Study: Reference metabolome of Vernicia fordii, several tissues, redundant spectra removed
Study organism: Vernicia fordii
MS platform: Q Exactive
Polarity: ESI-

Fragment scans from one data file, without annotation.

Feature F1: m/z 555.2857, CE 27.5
> 70 % at m/z 555.2853.
30–70 % at m/z 80.9641.
10–30 % at m/z 94.9798 164.9859 225.0075.
≤ 10 % at m/z 71.0127 78.9848 79.9563 148.9908 152.9857.

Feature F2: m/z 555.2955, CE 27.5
> 70 % at m/z 357.2653.
10–30 % at m/z 358.2686 555.2996.
≤ 10 % at m/z 59.0114 61.9859 125.0219 169.0131 185.1158 327.2542 339.2567.

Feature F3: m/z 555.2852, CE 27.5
> 70 % at m/z 555.2852.
30–70 % at m/z 80.9641.
10–30 % at m/z 94.9798 164.9857 225.0074.
≤ 10 % at m/z 71.0128 78.9848 79.9561 148.9908 152.9857.

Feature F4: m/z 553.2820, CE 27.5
> 70 % at m/z 147.1173.
≤ 10 % at m/z 85.0285 109.0286 148.1207 173.0967 185.0970 203.1078 295.1348 313.1452 331.1557.

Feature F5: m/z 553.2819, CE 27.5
> 70 % at m/z 147.1174.
≤ 10 % at m/z 61.9872 109.0288 148.1207 173.0969 231.1027 277.2177 313.1459 325.1449 331.1557.

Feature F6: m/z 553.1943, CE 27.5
> 70 % at m/z 493.1729.
30–70 % at m/z 59.0127 71.0127 89.0234 101.0235.
10–30 % at m/z 85.0285 113.0236 125.0237 131.0343 361.1302.

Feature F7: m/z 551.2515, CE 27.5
> 70 % at m/z 551.2509.
10–30 % at m/z 123.0081 125.0237 169.0139.
≤ 10 % at m/z 59.0127 71.0127 101.0235 151.0032 168.0060 505.3399.

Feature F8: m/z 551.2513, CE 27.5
> 70 % at m/z 551.2507.
10–30 % at m/z 123.0080 125.0237 151.0032 169.0139.
≤ 10 % at m/z 59.0126 61.9872 107.0129 139.0031 140.0110.

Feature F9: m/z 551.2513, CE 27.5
> 70 % at m/z 145.0289 551.2513.
30–70 % at m/z 343.0465.
10–30 % at m/z 117.0338 119.0495 163.0396 312.9996 328.0232.
≤ 10 % at m/z 205.0505 297.9761.

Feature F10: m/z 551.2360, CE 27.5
> 70 % at m/z 197.1181.
30–70 % at m/z 59.0127 89.0234 149.0450 153.1280.
10–30 % at m/z 71.0127 101.0235 179.1074 273.0774 293.0886.

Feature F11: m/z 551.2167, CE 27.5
> 70 % at m/z 359.1508.
10–30 % at m/z 175.0397 180.0426 190.0633 191.0710 193.0503 205.0869 208.0740 360.1543.
≤ 10 % at m/z 194.0582.

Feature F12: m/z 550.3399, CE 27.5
> 70 % at m/z 61.9872.
≤ 10 % at m/z 59.0126 96.9591 487.3438.

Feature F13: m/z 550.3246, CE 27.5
> 70 % at m/z 61.9872.
≤ 10 % at m/z 59.0127 169.0143.

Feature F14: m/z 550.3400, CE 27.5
> 70 % at m/z 61.9872.
≤ 10 % at m/z 59.0126 487.3437.

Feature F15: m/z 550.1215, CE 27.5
> 70 % at m/z 550.1215.
30–70 % at m/z 125.0237 169.0138.
10–30 % at m/z 107.0129 123.0080 151.0032 313.0576 398.1100.
≤ 10 % at m/z 139.0031 380.0994.

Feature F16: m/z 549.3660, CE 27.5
> 70 % at m/z 59.0127.
30–70 % at m/z 61.9872 489.3449.
10–30 % at m/z 71.0128 101.0235 490.3471.
≤ 10 % at m/z 85.0284 89.0234 113.0236 161.0451.

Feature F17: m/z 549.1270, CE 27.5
> 70 % at m/z 343.0467.
30–70 % at m/z 59.0127 312.9998 328.0232.
10–30 % at m/z 125.0238 169.0140 297.9764 344.0504 487.2197.
≤ 10 % at m/z 123.0081.

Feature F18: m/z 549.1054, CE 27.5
> 70 % at m/z 121.0288.
30–70 % at m/z 165.0189 549.1052.
≤ 10 % at m/z 122.0321 166.0225 181.0654 197.0606 225.0558 417.0988 505.1163.

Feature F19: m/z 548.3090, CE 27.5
> 70 % at m/z 61.9872.
≤ 10 % at m/z 59.0126 78.9580.

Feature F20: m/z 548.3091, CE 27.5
> 70 % at m/z 61.9872.
10–30 % at m/z 59.0127.
≤ 10 % at m/z 71.0128 89.0236 125.0238 161.0456 169.0137 488.3288 489.3391.

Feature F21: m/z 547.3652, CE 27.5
> 70 % at m/z 59.0127.
≤ 10 % at m/z 60.0161 61.9873 439.3218.

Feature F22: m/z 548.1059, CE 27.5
> 70 % at m/z 548.1058.
30–70 % at m/z 125.0237 169.0138.
≤ 10 % at m/z 82.0288 107.0129 123.0080 168.0060 211.0247 378.0840 396.0942.

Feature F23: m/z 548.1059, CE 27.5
> 70 % at m/z 125.0237 169.0139 548.1058.
10–30 % at m/z 107.0130 123.0080 168.0061 211.0248.
≤ 10 % at m/z 140.0110 151.0033 313.0576.

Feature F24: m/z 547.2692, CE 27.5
> 70 % at m/z 61.9872.
30–70 % at m/z 59.0126.
10–30 % at m/z 487.3293 547.2729.
≤ 10 % at m/z 71.0126 89.0236 101.0232 169.0140 209.1181 311.2238.

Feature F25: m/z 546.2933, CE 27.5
> 70 % at m/z 61.9872.
≤ 10 % at m/z 59.0126 71.0126 89.0234 101.0234 487.3302.

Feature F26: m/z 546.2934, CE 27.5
> 70 % at m/z 61.9872.
≤ 10 % at m/z 59.0126.

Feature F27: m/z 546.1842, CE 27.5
> 70 % at m/z 483.1883.
10–30 % at m/z 61.9872 125.0237 169.0138 484.1919.
≤ 10 % at m/z 59.0126 123.0079 151.0030 168.0060 300.9998.

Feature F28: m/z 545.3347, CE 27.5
> 70 % at m/z 59.0127 485.3134.
30–70 % at m/z 61.9872.
10–30 % at m/z 71.0128 85.0285 101.0235 109.0651 375.2397 486.3172.
≤ 10 % at m/z 161.0453.

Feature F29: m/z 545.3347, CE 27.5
> 70 % at m/z 59.0127.
10–30 % at m/z 485.3131.
≤ 10 % at m/z 71.0127 85.0285 89.0234 101.0235 113.0236 119.0342 161.0450 486.3169.

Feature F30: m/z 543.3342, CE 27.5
> 70 % at m/z 59.0126.
≤ 10 % at m/z 61.9872.
